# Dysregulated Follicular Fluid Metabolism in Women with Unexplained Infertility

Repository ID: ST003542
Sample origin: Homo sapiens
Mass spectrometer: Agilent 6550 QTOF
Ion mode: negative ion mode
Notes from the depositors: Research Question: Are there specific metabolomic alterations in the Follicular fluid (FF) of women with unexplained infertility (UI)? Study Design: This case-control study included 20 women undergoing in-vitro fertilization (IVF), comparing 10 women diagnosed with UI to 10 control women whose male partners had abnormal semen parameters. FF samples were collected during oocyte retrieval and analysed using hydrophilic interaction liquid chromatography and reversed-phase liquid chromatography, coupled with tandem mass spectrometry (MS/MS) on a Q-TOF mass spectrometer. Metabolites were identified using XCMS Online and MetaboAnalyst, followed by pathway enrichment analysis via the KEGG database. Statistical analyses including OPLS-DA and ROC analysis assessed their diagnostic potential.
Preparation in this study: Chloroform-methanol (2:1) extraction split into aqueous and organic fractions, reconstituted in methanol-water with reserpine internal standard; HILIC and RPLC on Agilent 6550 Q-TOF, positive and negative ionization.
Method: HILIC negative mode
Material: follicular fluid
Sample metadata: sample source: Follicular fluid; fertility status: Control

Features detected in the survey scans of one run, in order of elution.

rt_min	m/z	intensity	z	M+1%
11.89	373.894	1.4e3	-	-
11.89	445.062	8.2e2	-	-
11.89	203.826	5.2e2	-	-
11.89	219.043	4.8e2	-	-
11.89	255.012	4.5e2	-	-
11.89	405.168	3.8e2	-	-
11.89	502.057	3.8e2	-	-
11.89	170.842	3.7e2	-	-
11.89	185.870	3.6e2	-	-
11.91	132.992	7.2e2	-	-
11.91	529.232	4.8e2	-	-
11.91	487.559	4.6e2	-	-
11.91	419.118	4.5e2	-	-
11.91	618.065	4.4e2	-	-
11.91	255.226	3.9e2	-	-
11.91	365.039	3.8e2	-	-
11.91	349.079	3.4e2	-	-
11.92	400.118	5.6e2	-	-
11.97	350.116	6.3e2	-	-
11.97	433.162	6.2e2	-	-
11.97	357.077	6.0e2	-	-
11.97	174.053	5.7e2	-	-
11.97	110.021	4.1e2	-	-
11.97	501.059	4.1e2	-	-
12.02	179.049	5.9e2	-	-
12.02	147.007	4.5e2	-	-
12.02	360.097	3.9e2	-	-
12.05	196.805	1.9e3	-	-
12.05	149.040	1.8e3	-	-
12.05	335.921	1.5e3	-	-
12.05	203.826	6.9e2	-	-
12.05	289.060	6.0e2	-	-
12.05	297.074	5.8e2	-	-
12.05	250.067	5.7e2	-	-
12.05	254.016	5.5e2	-	-
12.05	270.034	4.8e2	-	-
12.05	370.108	4.6e2	-	-
12.07	118.026	6.8e2	-	-
12.07	216.093	5.9e2	-	-
12.07	473.561	4.2e2	-	-
12.07	310.089	4.0e2	-	-
12.07	259.914	4.0e2	-	-
12.09	357.081	7.8e2	-	-
12.09	261.885	7.0e2	-	-
12.09	298.027	5.8e2	-	-
12.09	573.262	5.3e2	-	-
12.09	147.003	4.4e2	-	-
12.09	404.136	4.0e2	-	-
12.09	243.875	3.4e2	-	-
12.10	158.976	4.8e2	-	-
12.10	101.020	4.4e2	-	-
12.10	444.072	4.3e2	-	-
12.10	273.029	4.1e2	-	-
12.10	420.072	3.6e2	-	-
12.14	442.095	6.4e2	-	-
12.14	217.026	5.9e2	-	-
12.14	220.060	4.8e2	-	-
12.14	295.025	3.9e2	-	-
12.21	258.812	1.7e3	-	-
12.21	203.793	1.0e3	-	-
12.21	431.116	5.3e2	-	-
12.21	351.086	4.3e2	-	-
12.21	232.919	3.8e2	-	-
12.24	437.063	5.1e2	-	-
12.24	318.052	4.7e2	-	-
12.26	222.836	1.8e3	-	-
12.26	297.079	4.8e2	-	-
12.26	225.831	4.8e2	-	-
12.26	429.066	4.2e2	-	-
12.26	305.058	4.1e2	-	-
12.27	164.922	6.2e2	-	-
12.27	301.942	3.8e2	-	-
12.29	208.928	1.1e3	-	-
12.29	209.060	6.8e2	-	-
12.29	128.006	6.8e2	-	-
12.32	225.039	6.0e2	-	-
12.38	436.064	5.9e2	-	-
12.38	177.838	4.2e2	-	-
12.38	170.015	3.5e2	-	-
12.42	165.003	6.3e2	-	-
12.42	190.993	6.1e2	-	-
12.42	103.916	3.4e2	-	-
12.43	200.800	1.3e3	-	-
12.43	254.040	6.3e2	-	-
12.43	126.016	4.4e2	-	-
12.45	215.024	7.9e2	-	-
12.45	290.073	6.7e2	-	-
12.45	319.059	4.9e2	-	-
12.45	181.832	4.1e2	-	-
12.45	138.016	3.6e2	-	-
12.47	337.918	9.4e2	-	-
12.51	225.037	6.7e2	-	-
12.51	592.060	4.5e2	-	-
12.51	337.044	3.5e2	-	-
12.57	251.034	6.4e2	-	-
12.61	173.837	4.9e2	-	-
12.63	208.907	6.7e2	-	-
12.63	526.141	5.0e2	-	-
12.63	132.062	4.6e2	-	-
12.63	144.865	4.0e2	-	-
